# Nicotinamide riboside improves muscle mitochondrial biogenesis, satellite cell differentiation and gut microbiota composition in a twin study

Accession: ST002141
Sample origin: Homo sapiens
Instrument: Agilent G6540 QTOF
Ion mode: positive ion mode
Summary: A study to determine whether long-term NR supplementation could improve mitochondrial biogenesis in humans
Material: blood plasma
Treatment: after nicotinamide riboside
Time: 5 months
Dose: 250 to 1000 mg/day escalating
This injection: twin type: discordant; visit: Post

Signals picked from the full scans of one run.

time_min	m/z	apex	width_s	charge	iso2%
0.46	368.316	4.5e3	2	-	-
0.46	573.455	4.5e3	2	-	-
0.46	557.454	4.0e3	2	-	-
0.46	401.268	3.5e3	2	-	-
0.46	641.546	3.4e3	2	-	-
0.46	334.310	3.3e3	2	-	-
0.46	896.298	3.2e3	2	-	-
0.46	870.434	2.9e3	2	-	-
0.46	591.462	2.8e3	2	-	-
0.46	635.467	2.8e3	2	-	-
0.46	686.342	2.8e3	2	-	-
0.46	597.301	2.5e3	3	-	-
0.46	562.490	2.4e3	2	-	-
0.46	347.173	2.3e3	3	-	-
0.46	600.316	2.2e3	4	-	-
0.47	286.145	5.5e5	2	1	2
0.47	320.171	8.6e4	2	1	-
0.47	424.364	1.0e4	3	1	-
0.47	468.390	9.4e3	3	1	-
0.47	521.421	9.0e3	2	1	-
0.47	556.299	7.0e3	2	-	-
0.47	380.338	6.8e3	3	1	-
0.47	295.227	6.7e3	3	-	-
0.47	284.128	6.7e3	3	-	-
0.47	417.229	6.5e3	2	-	-
0.47	496.277	5.3e3	2	-	-
0.47	99.044	5.3e3	2	-	-
0.47	326.306	3.9e3	2	-	-
0.47	303.144	3.9e3	3	-	-
0.47	297.242	3.9e3	4	-	-
0.47	724.226	3.5e3	2	-	-
0.47	523.435	3.0e3	3	-	-
0.47	313.238	2.7e3	3	-	-
0.47	617.475	2.7e3	2	-	-
0.47	314.174	2.3e3	2	-	-
0.48	183.079	1.4e4	2	-	-
0.48	302.140	1.0e4	2	-	-
0.48	415.213	9.0e3	2	-	-
0.48	324.203	8.8e3	2	-	-
0.48	315.135	7.8e3	4	-	-
0.48	201.055	7.5e3	2	-	-
0.48	512.417	7.4e3	3	1	-
0.48	272.129	6.6e3	2	-	-
0.48	432.240	6.0e3	2	-	-
0.48	556.443	4.4e3	3	-	-
0.48	672.380	4.0e3	2	-	-
0.48	372.348	2.7e3	2	-	-
0.49	471.348	1.5e5	2	1	-
0.49	387.194	5.0e4	2	1	-
0.49	207.159	2.5e4	2	-	-
0.49	431.316	1.9e4	2	1	-
0.49	200.165	1.4e4	2	-	-
0.49	109.101	8.9e3	2	-	-
0.49	224.186	4.1e3	2	-	-
0.49	131.107	3.6e3	2	-	-
0.49	437.374	3.5e3	4	-	-
0.49	639.322	2.6e3	4	-	-
0.49	752.374	2.3e3	5	1	-
0.50	182.058	2.0e4	2	-	-
0.50	165.031	1.1e4	2	-	-
0.50	338.181	1.0e4	2	1	-
0.50	406.207	4.7e3	3	-	-
0.50	165.127	3.4e3	2	-	-
0.51	514.286	9.2e4	2	1	6
0.51	655.316	1.6e4	2	1	-
0.51	762.412	7.0e3	2	-	-
0.51	136.112	5.1e3	12	-	-
0.51	512.271	3.4e3	6	1	-
0.51	578.285	2.9e3	3	-	-
0.51	536.271	2.9e3	2	-	-
0.51	564.300	2.8e3	2	-	-
0.51	380.116	2.2e3	2	-	-
0.52	266.160	3.7e4	2	1	-
0.52	249.134	3.3e4	2	1	-
0.52	354.101	5.3e3	2	-	-
0.52	487.342	2.5e3	4	-	-
0.53	153.128	9.4e3	2	-	-
0.53	135.117	4.4e3	2	-	-
0.53	301.119	3.3e3	4	-	-
0.53	666.336	2.3e3	4	-	-
0.53	342.247	2.3e3	2	-	-
0.53	237.135	2.2e3	2	-	-
0.54	357.280	9.3e3	4	-	-
0.54	318.135	9.0e3	2	-	-
0.54	240.145	6.9e3	2	-	-
0.54	513.355	6.4e3	2	-	-
0.54	396.223	5.5e3	2	-	-
0.54	582.278	2.5e3	2	-	-
0.54	111.117	2.4e3	4	-	-
0.54	475.220	2.2e3	4	-	-
0.54	796.397	2.1e3	5	1	-
0.55	195.088	3.5e4	2	1	-
0.55	289.119	5.4e3	2	-	-
0.55	211.144	4.9e3	4	-	-
0.55	257.223	3.9e3	4	-	-
0.56	198.053	6.5e4	2	-	-
0.56	181.026	3.8e4	2	-	-
0.56	225.064	1.2e4	2	-	-
0.56	363.218	1.2e4	2	-	-
0.56	370.208	6.6e3	2	-	-
0.56	152.071	5.8e3	2	-	-
0.56	197.129	5.1e3	2	-	-
0.56	239.081	2.3e3	2	-	-
0.57	593.333	5.0e3	2	-	-
0.58	294.111	5.0e3	2	-	-
0.58	442.161	3.9e3	2	-	-
0.58	478.198	2.4e3	2	-	-
0.59	114.092	2.3e6	2	1	-
0.59	227.176	2.3e5	2	-	-
0.59	79.054	4.6e3	2	-	-
0.59	69.070	4.0e3	2	-	-
0.59	96.081	3.9e3	2	-	-
0.59	776.538	2.7e3	3	1	-
0.60	583.255	1.5e4	3	-	-
0.60	210.222	6.8e3	2	-	-
0.60	220.146	6.3e3	2	-	-
0.60	290.104	3.3e3	2	-	-
0.61	349.139	3.5e3	2	-	-
0.61	430.384	2.4e3	3	-	-
0.62	333.145	1.3e4	4	1	-
0.62	284.171	1.3e4	2	-	-
0.62	267.144	9.3e3	2	-	-
0.63	460.275	1.6e4	2	-	-
0.63	134.060	8.5e3	2	-	-
0.63	146.980	4.3e3	5	-	-
0.64	665.246	2.3e4	3	1	11
0.64	585.269	2.1e4	3	-	-
0.64	584.262	1.9e4	4	-	-
0.64	166.159	1.0e4	4	-	-
0.64	144.982	9.5e3	4	-	-
0.64	144.102	7.3e3	2	-	-
0.64	184.206	3.1e3	3	-	-
0.65	228.232	7.9e3	3	-	-
0.65	874.668	6.5e3	2	1	-
0.65	181.072	6.2e3	3	-	-
0.65	538.484	5.6e3	2	-	-
0.65	878.699	5.1e3	2	-	-
0.65	872.652	4.2e3	2	-	-
0.65	877.688	4.2e3	2	-	-
0.65	103.955	3.5e3	5	-	-
0.66	792.592	2.9e5	2	1	-
0.66	818.607	1.7e5	2	1	-
0.66	790.577	1.3e5	2	1	-
0.66	854.570	3.9e4	2	1	-
0.66	816.592	3.5e4	2	1	-
0.66	856.584	2.7e4	2	1	-
0.66	858.599	1.7e4	2	-	-
0.66	850.668	1.3e4	2	1	-
0.66	860.616	1.1e4	2	1	-
0.66	862.631	9.1e3	2	1	-
0.66	849.654	7.9e3	2	-	-
0.66	844.621	5.4e3	2	1	-
0.67	834.603	1.0e6	2	1	-
0.67	794.607	5.9e5	2	1	-
0.67	766.577	4.7e5	2	1	-
0.67	768.591	3.5e5	2	1	24
0.67	832.587	2.9e5	2	1	-
0.67	830.570	8.5e4	2	1	-
0.67	130.159	4.0e4	2	-	-
0.67	765.562	1.4e4	2	-	-
0.67	1535.157	2.8e3	2	-	-
0.67	1585.176	2.8e3	2	-	-
0.68	806.571	2.2e6	2	1	-
0.68	810.602	1.8e6	2	1	27
0.68	808.585	1.5e6	2	1	-
0.68	1588.135	1.1e5	2	1	-
0.68	804.555	4.2e4	4	1	-
0.68	1576.167	2.7e4	2	1	-
0.68	1550.149	1.9e4	3	1	81
0.69	782.571	3.3e6	2	1	-
0.69	784.584	1.9e6	3	1	-
0.69	786.601	1.5e6	3	1	19
0.69	780.555	4.5e5	2	1	-
0.69	1565.136	1.3e5	2	1	107
0.69	742.575	6.0e4	2	1	-
0.69	426.358	1.2e4	3	1	-
0.69	1526.141	9.4e3	3	1	96
0.69	1556.162	8.0e3	4	-	-
0.69	1580.169	5.8e3	3	1	-
0.69	1524.137	5.5e3	2	1	-
0.69	428.373	4.4e3	2	-	-
0.69	740.558	3.3e3	2	1	-
0.69	1583.178	2.8e3	3	-	-
0.69	166.063	2.1e3	3	-	-
0.70	758.571	5.7e6	3	1	-
0.70	760.585	2.6e6	3	1	9
0.70	756.556	3.0e5	2	1	-
0.70	1516.136	2.8e5	2	1	106
0.70	1542.147	2.2e5	2	1	88
0.70	1540.133	1.6e5	2	1	-
0.70	772.587	6.9e4	2	-	-
0.70	1514.117	3.4e4	2	1	-
0.70	184.074	3.2e4	3	1	-
0.70	1548.181	2.1e4	4	-	-
0.70	755.542	1.4e4	2	-	-
0.70	1530.153	1.0e4	3	1	-
0.70	775.600	1.0e4	2	-	-
0.70	1504.140	8.3e3	4	1	-
0.70	1502.135	6.9e3	3	1	-
0.70	125.000	5.1e3	3	-	-
0.70	1500.128	2.9e3	3	-	-
0.70	716.559	2.4e3	3	1	-
0.71	732.556	3.9e5	2	1	20
0.71	730.540	1.0e5	2	1	-
0.71	706.538	5.2e4	3	1	9
0.71	1490.118	3.8e4	2	1	72
0.71	195.123	2.4e4	4	1	-
0.71	704.523	2.4e4	2	1	-
0.71	747.578	1.9e4	2	-	-
0.71	400.342	1.7e4	2	1	-
0.71	1488.101	1.2e4	2	1	-
0.71	720.556	9.3e3	2	1	-
0.71	1464.099	6.7e3	2	1	56
0.71	398.327	6.6e3	2	-	-
0.71	1512.107	6.5e3	2	1	-
0.71	123.055	4.4e3	4	-	-
0.71	212.149	3.3e3	5	-	-
0.72	370.295	3.6e4	2	1	-
0.72	185.129	2.5e4	2	1	-
0.72	752.556	1.4e4	4	1	-
0.72	678.507	1.3e4	2	1	8
0.72	372.310	1.3e4	2	-	-
0.72	122.096	7.5e3	13	1	-
0.72	394.296	5.2e3	2	-	-
0.72	358.296	5.1e3	2	1	-
0.72	392.280	4.9e3	2	-	-
0.72	1509.109	4.5e3	2	1	74
0.72	227.176	4.3e3	3	-	-
0.72	1535.127	3.0e3	2	-	-
0.73	750.543	2.7e4	3	1	-
0.73	585.271	2.2e4	2	1	7
0.73	724.527	2.0e4	2	1	26
0.73	368.280	1.6e4	3	1	-
0.73	151.096	6.1e3	3	-	-
0.73	1342.833	5.8e3	2	1	76
0.73	570.309	3.3e3	2	-	-
0.73	800.588	3.2e3	4	1	83
0.73	1482.091	2.6e3	2	1	90
0.73	168.124	2.4e3	2	-	-
0.73	1367.836	2.2e3	2	1	-
0.74	184.170	2.2e4	2	1	-
0.74	174.149	4.6e3	2	-	-
0.74	128.107	3.5e3	2	-	-
0.74	142.159	3.3e3	2	-	-
0.74	722.513	2.9e3	2	1	-
0.75	344.280	3.2e4	2	1	-
0.75	764.526	1.3e4	2	1	-
0.75	114.091	9.3e3	7	-	-
0.75	356.280	8.4e3	3	1	-
0.75	330.264	4.4e3	4	1	-
0.75	136.112	3.9e3	4	-	-
0.75	700.527	2.6e3	2	1	-
0.76	342.264	3.9e4	3	1	-
0.76	774.577	1.4e4	4	1	99
0.76	740.523	7.1e3	3	1	-
0.76	138.128	5.6e3	2	-	-
0.76	482.405	4.1e3	47	-	-
0.76	366.263	2.9e3	4	-	-
0.76	123.117	2.1e3	2	-	-
0.77	424.363	2.9e3	44	-	-
0.78	340.259	2.4e4	3	1	-
0.79	339.345	3.1e3	33	-	-
0.79	408.368	2.5e3	44	-	-
0.80	310.311	4.0e3	37	-	-
0.80	156.138	2.8e3	5	-	-
0.80	716.526	2.5e3	3	1	-
0.81	228.196	3.3e3	20	-	-
0.81	350.326	2.3e3	19	1	-
0.82	316.249	1.0e5	4	1	3
0.82	328.248	1.7e4	4	1	-
0.82	496.421	2.2e3	34	-	-
0.83	153.066	4.5e5	4	1	1
0.83	140.144	1.6e4	4	1	-
0.83	146.082	3.1e3	2	-	-
0.84	136.039	3.4e4	3	1	-
0.85	174.149	5.1e4	2	1	1
0.85	284.171	1.4e4	2	-	-
0.85	267.144	8.8e3	2	-	-
0.85	172.133	2.5e3	3	-	-
0.86	314.233	5.1e4	4	1	-
0.86	302.232	1.9e4	3	1	-
0.86	190.144	4.5e3	2	-	-
0.86	158.154	3.8e3	16	-	-
0.86	183.113	3.7e3	3	-	-
0.86	198.128	3.2e3	37	-	-
0.86	284.295	3.1e3	19	-	-
0.86	288.290	2.3e3	10	-	-
0.87	138.091	2.9e3	2	-	-
0.88	601.265	4.9e3	4	1	10
0.88	146.980	4.5e3	18	-	-
0.88	124.112	3.6e3	2	-	-
0.88	442.353	2.2e3	3	1	-
0.89	184.170	9.2e4	3	1	-
0.89	338.342	1.1e4	34	-	-
0.89	312.217	1.0e4	3	1	-
0.89	96.044	3.0e3	2	-	-
0.89	160.097	2.2e3	3	-	-
0.90	121.051	7.4e3	18	-	-
0.92	811.670	4.6e4	5	1	-
0.92	300.217	1.9e4	3	1	-
0.92	156.139	5.9e3	2	-	-
0.92	394.353	4.0e3	155	-	-
0.93	453.344	1.5e4	3	1	-
0.93	809.653	1.1e4	5	-	-
0.93	799.668	3.7e3	6	1	23
0.93	807.634	3.4e3	5	-	-
0.93	797.652	3.2e3	5	1	-
0.93	805.622	2.7e3	5	-	-
0.93	416.336	2.5e3	2	1	-
0.94	288.218	7.5e4	3	1	2
0.94	785.653	1.7e4	5	-	-
0.94	783.636	7.3e3	5	-	-
0.94	787.657	3.3e3	4	-	-
0.94	781.621	2.5e3	5	-	-
0.95	310.202	1.7e4	4	1	-
0.95	663.454	2.6e3	37	1	-
0.95	125.107	2.6e3	8	-	-
0.95	276.198	2.4e3	7	1	-
0.95	380.337	2.2e3	43	-	-
0.96	757.623	1.7e4	6	-	-
0.96	150.058	8.2e3	2	1	-
0.96	922.010	6.2e3	17	-	-
0.96	190.144	5.0e3	3	-	-
0.96	86.060	3.8e3	2	-	-
0.96	172.133	2.7e3	3	-	-
0.97	116.107	6.1e3	2	-	-
0.97	755.606	3.0e3	5	1	-
0.97	412.307	2.8e3	4	1	-
0.98	666.335	1.7e4	3	1	19
0.98	202.181	4.3e3	3	1	-
0.98	342.185	2.6e3	4	2	-
0.99	727.575	1.0e4	5	1	-
0.99	438.379	4.8e3	155	-	-
0.99	241.094	3.2e3	2	-	-
1.00	729.591	8.4e4	4	1	29
1.00	144.982	8.4e3	19	-	-
1.00	388.305	4.8e3	3	-	-
1.00	386.290	3.7e3	4	1	-
1.00	103.955	3.0e3	16	-	-
1.01	717.590	6.3e3	5	1	16
1.01	725.556	4.5e3	4	1	-
1.02	715.574	3.9e3	5	1	-
1.02	144.138	2.9e3	3	-	-
1.03	703.576	2.8e5	6	1	9
1.04	701.560	1.6e5	5	1	-
1.04	121.072	5.3e3	2	-	-
1.04	1404.122	2.6e3	4	1	-
1.05	61.039	3.2e4	2	1	-
1.05	286.202	2.9e4	4	1	-
1.07	689.559	2.4e4	5	1	12
1.07	184.074	3.7e3	8	1	-
1.07	687.543	2.5e3	5	1	-
1.07	418.207	2.3e3	4	-	-
1.09	675.544	8.0e4	4	1	9
1.09	288.290	2.2e3	19	-	-
1.10	673.527	2.1e4	4	1	-
1.11	566.428	4.9e3	3	1	9
1.11	414.300	4.1e3	4	1	-
1.11	661.527	2.9e3	5	1	11
1.12	432.311	5.9e3	5	1	-
1.12	142.122	5.6e3	5	-	-
1.12	220.118	4.1e3	3	-	-
1.12	360.275	3.8e3	4	1	-
1.13	647.513	8.4e3	4	1	11
1.13	450.321	4.7e3	4	1	-
1.14	144.982	8.5e3	17	-	-
1.14	120.065	3.2e3	3	-	-
1.15	139.051	9.0e3	3	-	-
1.16	260.187	2.2e4	4	1	3
1.16	508.376	6.9e3	4	1	-
1.17	192.160	1.9e4	3	1	-
1.18	302.196	2.1e3	2	-	-
1.19	568.340	1.4e4	4	1	-
1.19	506.361	5.9e3	4	1	-
1.19	550.386	2.2e3	4	-	-
1.20	570.354	5.0e3	4	-	-
1.20	494.361	3.8e3	4	1	-
1.21	544.341	7.6e4	4	1	-
1.21	548.369	4.3e3	4	1	-
1.21	526.431	3.7e3	37	-	-
1.22	524.372	2.5e5	4	1	5
1.22	546.355	3.2e4	4	1	-
1.22	1067.703	3.4e3	3	1	-
1.23	1003.709	2.1e3	3	-	-
1.24	522.357	2.9e5	4	1	-
1.24	480.346	7.0e4	4	1	4
1.24	1045.719	7.9e3	3	1	-
1.24	1001.694	2.5e3	3	1	-
1.24	512.415	2.4e3	155	-	-
1.25	1043.703	6.6e3	4	1	-
1.26	510.356	1.4e4	4	1	9
1.26	542.324	9.8e3	4	1	-
1.27	1041.686	7.9e3	5	1	-
1.27	592.470	4.9e3	4	1	-
1.27	118.123	3.4e3	3	-	-
1.27	558.295	2.5e3	3	1	-
1.28	520.341	3.9e5	4	1	-
1.28	508.340	3.6e3	4	1	-
1.29	1015.673	3.5e4	3	1	30
1.29	552.402	4.3e3	4	1	18
